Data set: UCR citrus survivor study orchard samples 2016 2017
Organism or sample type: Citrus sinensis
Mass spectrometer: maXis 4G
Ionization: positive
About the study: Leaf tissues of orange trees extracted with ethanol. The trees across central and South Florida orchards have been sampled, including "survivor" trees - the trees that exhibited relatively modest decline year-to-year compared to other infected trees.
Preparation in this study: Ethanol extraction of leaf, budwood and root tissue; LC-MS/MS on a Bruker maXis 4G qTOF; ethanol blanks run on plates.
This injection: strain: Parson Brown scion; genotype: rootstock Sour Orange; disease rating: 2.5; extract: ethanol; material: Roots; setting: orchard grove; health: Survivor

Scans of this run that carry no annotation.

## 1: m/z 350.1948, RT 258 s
|peak_mz|intensity|
|---:|---:|
|131.0485|11|
|136.9325|5|
|157.0391|5|
|167.0301|4|
|182.0572|6|
|189.0191|5|
|189.0541|100|
|190.0549|9|
|191.0608|7|
|206.0350|5|
|217.0939|6|
|218.0095|5|
|231.1016|15|
|235.0762|6|
|248.0868|6|
|259.0939|73|
|260.0965|7|
|280.0876|5|
|299.0864|5|
|348.1238|6|
|350.1964|19|

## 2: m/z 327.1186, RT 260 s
|peak_mz|intensity|
|---:|---:|
|97.9911|16|
|123.0558|12|
|147.1133|12|
|188.0618|16|
|195.0777|12|
|213.0399|11|
|216.0677|25|
|216.0933|12|
|221.0558|12|
|237.0879|23|
|242.0895|27|
|251.0875|22|
|256.0677|16|
|260.0989|15|
|271.0965|13|
|281.1161|14|
|282.0919|23|
|291.0962|100|
|294.1071|14|
|295.1309|12|
|303.1038|35|
|327.1184|85|

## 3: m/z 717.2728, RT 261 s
|peak_mz|intensity|
|---:|---:|
|161.0581|2|
|213.0930|3|
|223.0975|2|
|254.1242|2|
|286.2083|2|
|431.2843|2|
|455.2044|2|
|485.1846|2|
|503.1767|2|
|546.2027|2|
|555.2299|3|
|600.2483|2|
|613.2186|3|
|613.2578|5|
|657.2525|11|
|658.2644|3|
|659.2615|3|
|713.3105|2|
|714.2436|2|
|714.3132|4|
|715.3201|3|
|717.2739|100|

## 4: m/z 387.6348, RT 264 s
|peak_mz|intensity|
|---:|---:|
|98.9736|9|
|116.9859|14|
|134.0663|18|
|171.0833|11|
|177.0054|35|
|183.0263|8|
|207.0188|11|
|225.0813|12|
|234.0810|13|
|297.1105|12|
|306.1128|17|
|315.1144|34|
|316.1051|11|
|317.1068|9|
|324.1264|50|
|331.1145|8|
|333.1275|10|
|345.1283|31|
|354.1356|100|
|357.1379|16|
|363.1429|44|
|369.0938|8|

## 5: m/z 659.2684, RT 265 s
|peak_mz|intensity|
|---:|---:|
|127.0374|18|
|135.0704|20|
|161.0580|15|
|185.0926|16|
|203.0676|27|
|205.0954|17|
|215.0688|16|
|233.1158|17|
|303.1771|17|
|321.1829|17|
|348.2070|16|
|355.1550|17|
|383.1427|23|
|391.1819|19|
|437.1866|32|
|555.2591|16|
|571.2560|15|
|581.2352|28|
|582.2546|18|
|599.2551|35|
|600.2376|25|
|659.2684|100|

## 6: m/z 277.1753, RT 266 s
|peak_mz|intensity|
|---:|---:|
|81.0717|5|
|131.0446|9|
|163.1437|4|
|189.0519|17|
|201.0499|9|
|203.1794|6|
|219.0543|5|
|221.0551|9|
|231.0562|9|
|234.9483|13|
|243.0972|7|
|245.0891|7|
|252.9614|7|
|257.1377|9|
|257.9641|6|
|258.1435|6|
|259.0466|5|
|259.0963|13|
|260.0868|4|
|261.1136|21|
|262.1159|4|
|277.1755|100|

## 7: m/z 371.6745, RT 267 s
|peak_mz|intensity|
|---:|---:|
|200.0716|2|
|222.0890|2|
|244.1147|2|
|257.1312|2|
|276.1202|2|
|279.1180|2|
|299.1398|2|
|305.1472|2|
|318.1643|2|
|321.1519|2|
|327.6512|16|
|328.1496|5|
|335.6602|3|
|339.6743|3|
|340.6570|8|
|341.1607|8|
|349.6632|19|
|350.1668|12|
|350.6713|2|
|362.6694|5|
|363.1677|2|
|371.6762|100|

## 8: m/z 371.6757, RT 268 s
|peak_mz|intensity|
|---:|---:|
|193.9440|3|
|240.1672|4|
|248.1030|3|
|263.1257|3|
|268.0614|3|
|272.0974|5|
|279.1221|3|
|280.1607|3|
|285.8316|3|
|299.1390|4|
|299.3080|3|
|314.1514|4|
|326.6602|5|
|328.1520|5|
|335.6764|3|
|340.6529|13|
|341.1559|9|
|341.6551|4|
|349.6613|10|
|350.1652|5|
|350.6686|3|
|371.6764|100|

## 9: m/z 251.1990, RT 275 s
|peak_mz|intensity|
|---:|---:|
|95.0830|12|
|107.0831|9|
|110.1052|10|
|117.0471|7|
|121.0970|12|
|126.0096|5|
|133.0991|21|
|134.9936|10|
|151.1097|10|
|164.1146|9|
|173.0873|8|
|176.9922|7|
|185.9734|10|
|193.0821|10|
|208.1702|9|
|232.1256|9|
|233.1897|6|
|234.1803|12|
|234.9504|14|
|251.1983|100|

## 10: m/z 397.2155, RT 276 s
|peak_mz|intensity|
|---:|---:|
|121.0623|4|
|153.0660|5|
|155.0838|8|
|158.0686|6|
|159.0798|7|
|173.0948|44|
|174.1022|4|
|181.0647|7|
|197.0939|18|
|199.1082|9|
|200.1136|5|
|207.0833|5|
|223.1119|8|
|225.1243|9|
|237.1276|17|
|257.1403|5|
|265.1566|12|
|275.1315|5|
|303.1373|100|
|304.1378|12|
|341.1456|5|
|397.2121|25|

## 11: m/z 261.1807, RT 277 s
|peak_mz|intensity|
|---:|---:|
|121.0316|4|
|134.0623|6|
|172.9623|4|
|187.0681|4|
|189.0588|8|
|190.0552|5|
|198.1088|5|
|203.0685|8|
|203.1725|4|
|207.0631|8|
|218.0520|5|
|220.0574|4|
|230.0488|8|
|232.0979|4|
|236.9421|11|
|237.0150|4|
|237.9367|4|
|244.9307|4|
|246.1004|5|
|254.9622|6|
|255.9235|4|
|261.1802|100|

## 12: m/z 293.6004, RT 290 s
|peak_mz|intensity|
|---:|---:|
|123.1103|9|
|131.0015|10|
|154.8010|13|
|207.0919|13|
|211.2560|14|
|212.0834|12|
|214.0909|10|
|215.0854|16|
|229.1703|15|
|233.0785|13|
|234.0762|10|
|237.0581|9|
|237.2892|9|
|243.0956|15|
|245.0865|9|
|249.1332|10|
|273.0868|11|
|273.2908|9|
|282.0901|100|
|282.2416|9|
|290.1125|11|
|291.0801|9|

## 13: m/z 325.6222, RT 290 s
|peak_mz|intensity|
|---:|---:|
|134.0129|18|
|143.0826|23|
|187.0835|21|
|221.0984|28|
|224.9759|25|
|233.1219|22|
|241.0696|19|
|248.0829|21|
|264.2216|21|
|268.1016|21|
|269.0915|21|
|271.0961|21|
|282.0894|32|
|284.1194|19|
|285.0899|24|
|293.8950|21|
|294.0979|35|
|302.0453|23|
|302.0886|100|
|305.0834|22|
|307.1706|29|
|313.0862|24|

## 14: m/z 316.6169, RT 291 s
|peak_mz|intensity|
|---:|---:|
|149.0596|6|
|206.0732|6|
|237.0795|6|
|251.0900|9|
|260.0974|5|
|261.0904|5|
|273.0912|12|
|282.0939|100|
|283.0968|7|
|291.0963|11|
|294.1046|16|
|305.1115|7|

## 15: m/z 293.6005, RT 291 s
|peak_mz|intensity|
|---:|---:|
|95.0091|16|
|161.1295|12|
|175.0170|12|
|185.0642|13|
|185.1053|13|
|199.0934|13|
|200.0733|13|
|205.0614|16|
|207.0648|14|
|211.1041|14|
|211.7535|14|
|222.0785|17|
|229.1043|17|
|232.0729|13|
|240.0960|12|
|246.0733|19|
|254.0882|13|
|255.0767|13|
|263.1025|20|
|268.1019|18|
|282.0909|100|
|283.0940|18|

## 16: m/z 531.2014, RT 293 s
|peak_mz|intensity|
|---:|---:|
|157.1037|13|
|161.0567|17|
|196.0919|13|
|403.1169|13|
|411.1848|19|
|468.1739|13|
|471.1993|19|
|477.1831|40|
|477.6821|32|
|486.1838|22|
|490.1750|36|
|490.6718|26|
|493.1349|23|
|493.1830|100|
|494.1880|26|
|499.1785|80|
|499.6869|23|
|501.1739|46|
|508.1985|14|
|508.6863|16|
|510.6922|13|
|519.6953|13|

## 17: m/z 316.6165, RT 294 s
|peak_mz|intensity|
|---:|---:|
|95.0519|10|
|107.0865|6|
|115.9998|6|
|122.0715|6|
|139.0177|7|
|149.0601|35|
|159.1182|6|
|198.0785|6|
|199.0639|6|
|232.0787|7|
|245.0573|6|
|260.0954|14|
|268.0953|9|
|273.0914|18|
|282.0399|9|
|282.0940|100|
|286.9083|7|
|291.0974|6|
|292.1219|7|
|293.9782|7|
|305.1095|9|
|306.0392|6|

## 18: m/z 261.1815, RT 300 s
|peak_mz|intensity|
|---:|---:|
|120.0294|4|
|123.1139|4|
|128.0555|5|
|143.0666|6|
|160.0368|4|
|182.0657|4|
|187.1052|5|
|201.0540|6|
|203.0709|4|
|204.0740|4|
|205.0416|5|
|206.0539|4|
|208.9080|5|
|217.0825|4|
|218.0856|4|
|230.0494|6|
|242.1220|4|
|244.0695|9|
|245.0176|5|
|252.9897|6|
|254.9445|5|
|261.1796|100|

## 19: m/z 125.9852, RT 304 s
|peak_mz|intensity|
|---:|---:|
|84.9589|100|
|102.9671|17|

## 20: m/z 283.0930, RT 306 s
|peak_mz|intensity|
|---:|---:|
|116.0583|6|
|119.0830|8|
|135.9993|7|
|165.1294|12|
|166.0720|7|
|195.0542|7|
|197.1161|8|
|200.9212|7|
|208.0651|13|
|215.1102|7|
|230.9241|10|
|237.1207|8|
|247.1696|12|
|249.1496|4|
|258.0860|9|
|258.7327|7|
|267.0476|9|
|271.1085|6|
|271.9236|6|
|283.0949|100|

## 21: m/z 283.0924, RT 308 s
|peak_mz|intensity|
|---:|---:|
|79.0562|56|
|109.1045|71|
|123.0791|60|
|133.1002|42|
|203.9457|53|
|217.9440|44|
|224.8920|40|
|238.9942|64|
|240.0426|76|
|240.0614|73|
|242.0814|44|
|244.9429|64|
|245.2311|62|
|248.9357|58|
|251.1234|38|
|266.1408|47|
|267.0954|44|
|269.0269|47|
|273.1415|42|
|277.1230|42|
|279.8916|49|
|281.1627|100|

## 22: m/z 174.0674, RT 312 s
|peak_mz|intensity|
|---:|---:|
|104.0068|12|
|119.0522|12|
|122.0156|11|
|128.0296|11|
|132.0024|17|
|132.9030|9|
|136.0280|49|
|137.0610|8|
|145.0316|19|
|147.1852|12|
|150.0120|100|
|150.0768|11|
|151.0162|8|
|155.0517|44|
|156.9599|10|
|157.0340|7|
|164.0540|33|
|165.0551|5|
|167.0283|11|
|168.0254|16|
|168.0588|8|

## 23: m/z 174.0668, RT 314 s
|peak_mz|intensity|
|---:|---:|
|116.0129|15|
|122.0184|27|
|127.0262|18|
|131.0374|13|
|131.9590|7|
|131.9974|10|
|135.0968|18|
|136.0226|14|
|140.0281|9|
|140.0932|10|
|150.0145|100|
|150.0505|8|
|153.0371|13|
|154.0319|12|
|155.0482|11|
|156.0465|14|
|159.0433|7|
|163.0299|11|
|164.0576|11|
|168.0198|11|
|171.1155|7|
|172.0606|16|

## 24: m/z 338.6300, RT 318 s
|peak_mz|intensity|
|---:|---:|
|81.0326|17|
|98.9743|64|
|116.9853|54|
|134.9927|35|
|135.0792|17|
|140.0035|16|
|153.0059|29|
|158.0123|43|
|176.0216|26|
|213.0853|20|
|216.1118|21|
|221.1023|32|
|229.0984|27|
|234.0907|64|
|238.0983|16|
|243.0930|46|
|250.1008|19|
|252.1008|17|
|273.1058|22|
|296.1192|17|
|337.0498|22|
|337.1008|100|

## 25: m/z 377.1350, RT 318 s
|peak_mz|intensity|
|---:|---:|
|98.9740|8|
|107.0899|9|
|121.0974|8|
|135.0425|12|
|137.0488|10|
|162.0648|9|
|171.1089|9|
|189.0604|12|
|193.0972|13|
|209.0469|9|
|211.0839|9|
|227.0323|10|
|229.0799|8|
|235.0985|10|
|260.0724|12|
|261.0363|12|
|265.0868|8|
|265.1366|11|
|266.0824|9|
|275.1648|9|
|336.0273|14|
|377.1371|100|

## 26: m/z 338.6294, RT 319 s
|peak_mz|intensity|
|---:|---:|
|81.0334|13|
|98.9740|55|
|116.9845|21|
|134.9958|38|
|153.0066|26|
|158.0103|17|
|175.1501|15|
|176.0188|24|
|185.0901|17|
|204.0854|13|
|211.1461|13|
|229.1052|12|
|234.0894|44|
|243.0957|33|
|252.1023|15|
|259.1146|12|
|264.1003|15|
|273.1049|14|
|282.1214|28|
|285.3033|14|
|315.9375|14|
|337.1028|100|

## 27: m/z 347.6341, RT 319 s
|peak_mz|intensity|
|---:|---:|
|95.0129|53|
|121.0630|59|
|135.0131|69|
|142.0142|69|
|167.0695|57|
|190.0835|98|
|195.0772|69|
|217.1168|63|
|225.0879|49|
|236.0323|57|
|242.0916|63|
|243.0982|57|
|255.1269|100|
|261.1004|63|
|262.0290|65|
|265.0699|55|
|290.9017|69|
|293.1222|76|
|314.0757|53|
|317.6683|61|
|329.9697|69|
|336.1085|86|

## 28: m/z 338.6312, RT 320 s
|peak_mz|intensity|
|---:|---:|
|98.9726|10|
|116.9820|18|
|129.0741|11|
|140.0026|11|
|143.0840|10|
|155.0862|14|
|176.0276|11|
|183.0429|12|
|205.0489|12|
|209.0233|10|
|217.1537|13|
|222.0700|11|
|227.0136|10|
|228.0780|14|
|234.0896|12|
|262.1899|12|
|264.0931|10|
|287.1165|10|
|295.2072|11|
|302.1193|11|
|332.2019|10|
|337.1036|100|

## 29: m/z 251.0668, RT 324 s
|peak_mz|intensity|
|---:|---:|
|134.0573|1|
|251.0668|100|

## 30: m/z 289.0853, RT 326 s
|peak_mz|intensity|
|---:|---:|
|175.0381|8|
|211.0735|7|
|229.0839|30|
|230.0859|6|
|248.0602|6|
|251.0668|19|
|257.0640|24|
|266.0687|77|
|269.0754|6|
|275.0737|100|
|276.0771|5|
|278.0760|5|
|285.0411|6|

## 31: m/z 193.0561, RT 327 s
|peak_mz|intensity|
|---:|---:|
|108.0889|7|
|115.0538|5|
|124.0354|7|
|133.0424|8|
|135.0070|6|
|142.0442|7|
|143.0221|8|
|152.0293|34|
|155.0904|5|
|157.0371|9|
|161.0371|100|
|170.0401|53|
|172.0304|11|
|173.0415|8|
|177.1573|6|
|179.0392|17|
|182.0639|7|
|184.1948|7|
|184.8701|9|
|186.0610|6|
|191.0013|4|
|193.0534|19|

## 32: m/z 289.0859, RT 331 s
|peak_mz|intensity|
|---:|---:|
|175.0380|9|
|211.0726|17|
|213.0578|5|
|229.0825|28|
|230.0842|7|
|248.0630|9|
|251.0641|9|
|257.0621|11|
|266.0703|83|
|266.2115|5|
|267.0687|5|
|269.0808|6|
|275.0751|100|
|276.0720|4|
|277.0772|6|
|278.0793|6|
|284.0778|6|
|285.0470|8|
|287.0839|4|

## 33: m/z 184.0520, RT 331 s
|peak_mz|intensity|
|---:|---:|
|128.0610|6|
|141.9576|9|
|142.0459|6|
|152.0326|7|
|152.1804|4|
|153.0241|6|
|155.0829|7|
|156.1344|8|
|158.1115|4|
|159.9679|11|
|161.0351|59|
|161.1979|5|
|163.0339|5|
|167.1048|4|
|170.0414|100|
|170.1167|4|
|172.0157|5|
|179.0459|23|
|179.9833|4|
|182.0457|9|
|184.0499|8|

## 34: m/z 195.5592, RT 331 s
|peak_mz|intensity|
|---:|---:|
|147.0372|5|
|152.0296|13|
|155.0822|7|
|161.0083|7|
|161.0354|85|
|170.0398|100|
|173.0450|9|
|174.9707|4|
|179.0451|24|
|182.0498|16|
|184.0521|15|
|191.0520|5|
|193.0547|37|

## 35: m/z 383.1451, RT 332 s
|peak_mz|intensity|
|---:|---:|
|161.0341|10|
|175.0414|7|
|225.9437|5|
|229.0807|23|
|235.0492|4|
|244.1336|4|
|248.0511|8|
|257.0226|4|
|257.0652|25|
|261.0098|5|
|266.0723|43|
|275.0723|27|
|295.0031|5|
|303.0529|14|
|362.1000|7|
|370.1220|5|
|371.1064|75|
|371.2847|5|
|372.1031|9|
|373.1027|7|
|380.1108|19|
|383.1476|100|

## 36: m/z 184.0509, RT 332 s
|peak_mz|intensity|
|---:|---:|
|133.0381|25|
|141.0669|15|
|142.9825|18|
|143.0275|9|
|143.9523|10|
|151.0266|8|
|152.0302|9|
|152.1223|13|
|154.9581|16|
|156.1439|9|
|157.0609|14|
|158.0150|9|
|158.8334|8|
|159.9722|20|
|161.0381|61|
|168.0426|12|
|170.0029|10|
|170.0402|46|
|170.1544|8|
|177.9772|15|
|179.0442|100|
|182.0465|21|

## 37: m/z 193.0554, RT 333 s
|peak_mz|intensity|
|---:|---:|
|84.0809|13|
|99.9841|6|
|110.0065|10|
|121.0157|14|
|129.0213|10|
|135.0405|6|
|142.0462|6|
|143.0821|4|
|152.0271|19|
|161.0349|89|
|170.0408|26|
|170.0695|4|
|170.9590|4|
|178.0240|6|
|179.0450|12|
|183.0557|10|
|184.0569|16|
|184.9672|4|
|185.0471|6|
|186.0672|7|
|191.0499|10|
|193.0543|100|

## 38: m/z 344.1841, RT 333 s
|peak_mz|intensity|
|---:|---:|
|79.0523|6|
|86.0833|5|
|134.0591|11|
|146.0602|7|
|152.0607|5|
|162.0542|12|
|188.0688|24|
|189.0518|22|
|200.0724|19|
|204.0676|4|
|224.1112|9|
|229.0783|7|
|241.0818|4|
|242.0636|4|
|242.1159|100|
|243.1240|9|
|258.0329|5|
|259.0957|9|
|260.1253|21|
|335.3829|6|
|339.0249|7|
|344.1870|59|

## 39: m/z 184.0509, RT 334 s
|peak_mz|intensity|
|---:|---:|
|84.9578|7|
|100.0250|10|
|102.9749|12|
|130.0735|7|
|141.9613|19|
|142.0430|14|
|144.0599|9|
|147.0389|8|
|152.0300|9|
|155.0870|7|
|155.1861|9|
|156.1375|19|
|156.9604|10|
|159.9669|12|
|161.0352|100|
|161.8728|10|
|170.0365|53|
|172.0357|9|
|176.0202|9|
|179.0464|45|
|182.0544|7|
|184.0475|10|

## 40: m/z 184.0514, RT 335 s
|peak_mz|intensity|
|---:|---:|
|82.0234|10|
|84.9582|12|
|128.0620|8|
|128.1499|8|
|142.0779|12|
|142.9840|11|
|143.0234|10|
|151.9875|13|
|157.0637|12|
|159.9318|8|
|159.9697|40|
|161.0351|73|
|162.9963|10|
|170.0380|100|
|172.9681|11|
|173.0454|15|
|179.0421|46|
|179.9778|11|
|180.0197|13|
|180.9484|9|
|182.0455|50|
|184.0488|23|

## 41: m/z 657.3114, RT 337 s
|peak_mz|intensity|
|---:|---:|
|121.0494|2|
|169.0838|2|
|187.0924|4|
|227.0878|3|
|229.0826|4|
|245.1363|4|
|267.1327|2|
|317.1618|2|
|332.9645|2|
|357.2419|2|
|373.1196|2|
|413.1775|13|
|414.1862|3|
|453.2064|8|
|454.2108|2|
|479.7632|2|
|485.8805|2|
|560.3009|2|
|586.8683|2|
|617.1307|2|
|655.1741|2|
|657.3091|100|

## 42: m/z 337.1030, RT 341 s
|peak_mz|intensity|
|---:|---:|
|139.0003|6|
|148.0392|6|
|165.0178|7|
|177.0538|7|
|177.0821|9|
|185.1198|9|
|207.1385|7|
|229.0246|6|
|230.1246|11|
|231.1005|8|
|245.1370|10|
|252.0998|7|
|260.9762|6|
|285.0660|6|
|294.9171|16|
|296.9172|6|
|307.0943|6|
|314.8723|8|
|314.9199|6|
|315.0766|6|
|316.1104|6|
|337.1045|100|

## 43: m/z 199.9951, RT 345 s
|peak_mz|intensity|
|---:|---:|
|144.0299|14|
|155.0428|17|
|157.0595|20|
|158.9694|23|
|161.0186|16|
|167.0322|15|
|175.1439|15|
|175.9739|25|
|176.0144|25|
|176.0426|15|
|176.9783|27|
|180.9490|19|
|183.9810|16|
|185.0147|16|
|185.0452|54|
|187.1036|15|
|188.2333|18|
|194.0506|100|
|194.9564|17|
|195.0203|21|
|198.0496|33|
|199.9950|74|

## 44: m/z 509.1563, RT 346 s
|peak_mz|intensity|
|---:|---:|
|251.0676|42|
|252.0572|5|
|252.0739|6|
|259.0944|11|
|269.0607|4|
|281.0755|100|
|282.0782|23|
|299.0889|35|
|386.1047|6|
|387.1220|7|
|395.1162|6|
|401.1149|24|
|410.1195|5|
|506.1494|9|

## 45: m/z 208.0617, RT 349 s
|peak_mz|intensity|
|---:|---:|
|91.0523|11|
|125.9823|13|
|131.0615|11|
|143.9888|12|
|149.0202|14|
|151.0234|11|
|155.0877|15|
|158.0229|21|
|161.0190|13|
|162.0068|11|
|169.0323|12|
|176.0380|40|
|183.0385|14|
|185.0459|86|
|194.0497|100|
|195.0470|11|
|197.0537|16|
|199.0596|15|
|199.1549|11|
|199.2310|17|
|200.0483|16|
|208.0628|66|

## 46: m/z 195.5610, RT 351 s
|peak_mz|intensity|
|---:|---:|
|88.0035|10|
|129.0678|9|
|147.9797|8|
|152.0359|19|
|155.0833|12|
|156.9642|8|
|161.0373|100|
|161.1241|12|
|166.0728|8|
|169.0236|8|
|170.0422|88|
|171.0438|9|
|172.9434|7|
|174.9753|12|
|178.9399|10|
|179.0458|65|
|179.8973|8|
|182.9989|15|
|184.0274|8|
|191.0534|9|
|193.0194|7|
|193.0586|49|

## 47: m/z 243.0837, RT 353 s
|peak_mz|intensity|
|---:|---:|
|85.0659|30|
|115.0486|36|
|116.0015|58|
|131.0486|100|
|131.9696|30|
|147.0433|38|
|152.0523|35|
|156.1499|36|
|175.0361|74|
|176.0441|33|
|189.0560|88|
|196.0488|38|
|199.0706|55|
|201.0533|30|
|209.0978|26|
|217.0866|75|
|220.0400|26|
|220.1101|29|
|227.0410|34|
|227.0680|65|
|229.0850|33|
|240.0433|42|

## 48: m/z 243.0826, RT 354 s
|peak_mz|intensity|
|---:|---:|
|85.0621|25|
|113.9622|18|
|115.9626|14|
|116.0041|26|
|118.0077|12|
|128.0607|11|
|131.9720|22|
|154.9880|12|
|158.0625|12|
|162.1155|12|
|175.0354|100|
|176.0361|20|
|183.0335|11|
|185.0556|9|
|189.0540|15|
|203.0704|14|
|219.0724|12|
|220.0658|11|
|227.0678|68|
|229.0695|10|
|232.0727|11|
|235.0267|13|

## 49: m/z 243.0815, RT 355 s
|peak_mz|intensity|
|---:|---:|
|97.9902|16|
|113.9604|18|
|115.9994|9|
|131.9785|10|
|134.0112|7|
|147.0410|14|
|171.0800|14|
|175.0368|100|
|176.0499|10|
|178.9564|9|
|184.0516|8|
|189.0563|10|
|193.0828|8|
|200.0788|10|
|201.0626|11|
|203.0488|8|
|211.1022|8|
|212.0481|11|
|217.0850|20|
|220.2445|8|
|227.0675|27|
|241.0757|19|

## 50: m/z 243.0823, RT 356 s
|peak_mz|intensity|
|---:|---:|
|97.9897|47|
|116.0049|35|
|129.0647|15|
|131.9754|24|
|145.0599|15|
|149.9841|13|
|154.9919|23|
|157.0862|16|
|162.9956|16|
|175.0370|100|
|189.0559|30|
|199.0712|18|
|201.0561|26|
|203.0623|23|
|203.9080|15|
|213.0551|23|
|220.0695|27|
|223.0728|16|
|227.0676|15|
|229.0835|25|
|229.9283|13|
|231.7876|24|

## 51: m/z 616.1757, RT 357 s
|peak_mz|intensity|
|---:|---:|
|496.1435|2|
|497.1390|4|
|498.1504|16|
|499.1494|4|
|500.1531|2|
|505.2719|1|
|555.1694|4|
|556.1656|3|
|557.0508|2|
|557.1640|34|
|558.1673|13|
|559.1636|2|
|614.1779|7|
|616.1763|100|

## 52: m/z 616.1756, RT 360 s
|peak_mz|intensity|
|---:|---:|
|139.0109|2|
|213.1269|2|
|229.0847|2|
|230.0329|2|
|261.1024|2|
|483.1331|2|
|484.1275|2|
|484.2013|2|
|496.1676|2|
|497.1455|4|
|498.1495|16|
|499.0411|2|
|499.1025|3|
|499.1492|5|
|507.8446|2|
|555.1662|2|
|556.1755|2|
|557.1646|32|
|558.1681|8|
|559.1713|2|
|614.1783|6|
|616.1752|100|

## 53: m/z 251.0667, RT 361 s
|peak_mz|intensity|
|---:|---:|
|149.0702|7|
|167.0860|10|
|198.9762|16|
|200.0571|14|
|211.0350|8|
|212.9167|8|
|213.1401|17|
|218.0664|6|
|224.9754|10|
|228.0564|10|
|230.8648|10|
|231.0241|10|
|234.0681|13|
|234.9571|12|
|248.0763|13|
|248.1048|6|
|248.9423|10|
|249.0219|11|
|249.1646|15|
|249.1849|11|
|251.0630|100|

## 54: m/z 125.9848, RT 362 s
|peak_mz|intensity|
|---:|---:|
|84.9595|100|
|113.0559|12|
|116.9694|9|
|120.9855|12|
|122.0154|5|

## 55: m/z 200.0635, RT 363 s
|peak_mz|intensity|
|---:|---:|
|115.0514|13|
|116.0553|11|
|124.9783|13|
|127.0520|11|
|140.9154|21|
|145.0609|25|
|158.0288|10|
|158.9780|14|
|159.0375|23|
|162.0898|10|
|167.0326|11|
|168.0423|100|
|169.0707|10|
|173.0576|12|
|174.9683|12|
|176.0195|20|
|176.9787|20|
|177.0459|96|
|186.0511|51|
|188.1016|12|
|194.0530|13|
|200.0651|16|

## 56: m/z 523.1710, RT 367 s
|peak_mz|intensity|
|---:|---:|
|259.0950|5|
|260.0969|7|
|261.1012|6|
|265.0819|100|
|266.0847|14|
|281.0762|21|
|299.0844|5|

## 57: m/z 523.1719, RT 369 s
|peak_mz|intensity|
|---:|---:|
|259.0971|5|
|265.0833|100|
|266.0843|16|
|281.0752|19|
|282.0828|4|
|296.0845|5|
|299.0908|7|
|521.1541|5|

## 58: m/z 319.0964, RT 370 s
|peak_mz|intensity|
|---:|---:|
|131.0004|7|
|142.0752|5|
|189.0476|6|
|201.0524|11|
|217.0507|8|
|229.0788|6|
|241.0782|5|
|259.0943|45|
|278.0766|9|
|281.0826|47|
|286.9422|6|
|287.0784|31|
|295.9547|5|
|296.0804|100|
|297.0887|14|
|299.0850|20|
|305.0851|97|
|306.0862|8|
|307.8292|7|
|308.0834|9|
|315.0493|8|
|316.0551|6|

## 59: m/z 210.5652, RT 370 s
|peak_mz|intensity|
|---:|---:|
|84.9571|9|
|103.8930|5|
|141.0700|7|
|142.0783|7|
|149.0220|6|
|154.0767|5|
|156.0285|13|
|167.0356|14|
|167.0758|5|
|175.9839|5|
|176.0406|95|
|178.9160|4|
|179.0316|6|
|185.0468|100|
|186.9741|8|
|188.0499|22|
|194.0524|36|
|197.0494|16|
|199.0592|18|
|208.0135|4|
|208.0628|72|

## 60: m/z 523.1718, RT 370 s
|peak_mz|intensity|
|---:|---:|
|229.0887|7|
|265.0830|100|
|266.0786|11|
|281.0753|28|
|299.0847|5|
|384.1962|4|
|417.0771|5|
|425.1181|7|
|489.3555|5|
|495.8256|4|
|498.4865|13|
|499.2411|4|
|507.9968|5|

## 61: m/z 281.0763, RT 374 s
|peak_mz|intensity|
|---:|---:|
|84.9619|12|
|87.0841|11|
|107.0469|6|
|115.0754|49|
|117.0605|7|
|120.0516|6|
|147.1127|9|
|159.0783|10|
|161.0937|14|
|174.9846|7|
|176.0811|8|
|178.0871|40|
|189.0889|43|
|189.1136|9|
|211.9816|6|
|214.0553|6|
|215.9288|6|
|231.0840|8|
|232.9354|6|
|248.1465|7|
|273.0594|9|
|281.0798|100|

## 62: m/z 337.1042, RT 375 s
|peak_mz|intensity|
|---:|---:|
|87.1005|4|
|129.0553|4|
|136.0027|4|
|143.0911|5|
|151.0744|5|
|176.0377|5|
|177.0470|5|
|187.1434|6|
|205.0493|4|
|235.1692|11|
|247.0687|4|
|250.9390|4|
|270.0765|6|
|294.9185|5|
|311.9056|4|
|316.8246|5|
|329.0430|5|
|329.8990|8|
|330.9194|4|
|331.2200|5|
|335.2145|4|
|337.1069|100|

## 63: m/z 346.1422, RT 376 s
|peak_mz|intensity|
|---:|---:|
|105.0322|56|
|106.0367|8|
|175.0388|5|
|223.0927|6|
|224.1073|100|
|225.1091|14|
|344.1380|4|
